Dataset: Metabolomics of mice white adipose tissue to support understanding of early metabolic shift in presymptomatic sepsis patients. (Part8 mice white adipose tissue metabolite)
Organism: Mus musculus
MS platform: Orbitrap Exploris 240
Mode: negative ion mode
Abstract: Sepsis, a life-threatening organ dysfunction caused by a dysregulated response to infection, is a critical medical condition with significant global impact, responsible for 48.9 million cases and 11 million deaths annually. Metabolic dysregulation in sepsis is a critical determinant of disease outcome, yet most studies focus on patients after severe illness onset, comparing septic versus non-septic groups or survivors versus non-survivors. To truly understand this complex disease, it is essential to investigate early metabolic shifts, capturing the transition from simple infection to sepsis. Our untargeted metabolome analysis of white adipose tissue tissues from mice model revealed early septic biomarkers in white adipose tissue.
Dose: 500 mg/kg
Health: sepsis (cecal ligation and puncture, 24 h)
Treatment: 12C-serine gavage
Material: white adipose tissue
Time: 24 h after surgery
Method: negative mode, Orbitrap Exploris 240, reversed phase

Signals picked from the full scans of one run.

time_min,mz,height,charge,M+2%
10.77,347.841,2.9e4,-,-
10.77,214.926,2.9e4,-,-
10.77,182.902,2.8e4,-,-
10.77,402.851,2.7e4,-,-
10.78,179.903,3.2e4,-,-
10.78,204.897,2.8e4,-,-
10.79,264.889,3.4e4,-,-
10.80,362.941,5.6e4,-,-
10.80,624.707,5.1e4,-,-
10.80,464.803,4.4e4,-,-
10.80,507.876,4.3e4,-,-
10.80,238.858,3.9e4,-,-
10.80,398.887,3.5e4,-,-
10.80,119.033,3.4e4,-,-
10.81,321.211,9.4e4,-,-
10.83,756.741,4.5e4,-,-
10.83,320.834,4.2e4,-,-
10.83,158.893,3.8e4,-,-
10.83,518.831,3.7e4,-,-
10.83,403.849,3.2e4,-,-
10.83,538.801,3.2e4,-,-
10.83,418.846,3.0e4,-,-
10.83,601.793,2.9e4,-,-
10.84,557.337,7.6e4,-,-
10.84,186.934,4.6e4,-,-
10.84,617.767,4.3e4,-,-
10.84,227.887,2.7e4,-,-
10.85,223.901,1.1e5,-,-
10.85,141.936,4.0e4,-,-
10.85,306.908,3.3e4,-,-
10.85,667.704,3.2e4,-,-
10.85,100.953,3.2e4,-,-
10.86,266.896,4.2e4,-,-
10.86,136.906,3.0e4,-,-
10.86,218.952,3.0e4,-,-
10.87,192.890,4.7e4,-,-
10.87,384.874,3.8e4,-,-
10.87,264.889,3.4e4,-,-
10.87,86.947,3.3e4,-,-
10.87,126.905,3.1e4,-,-
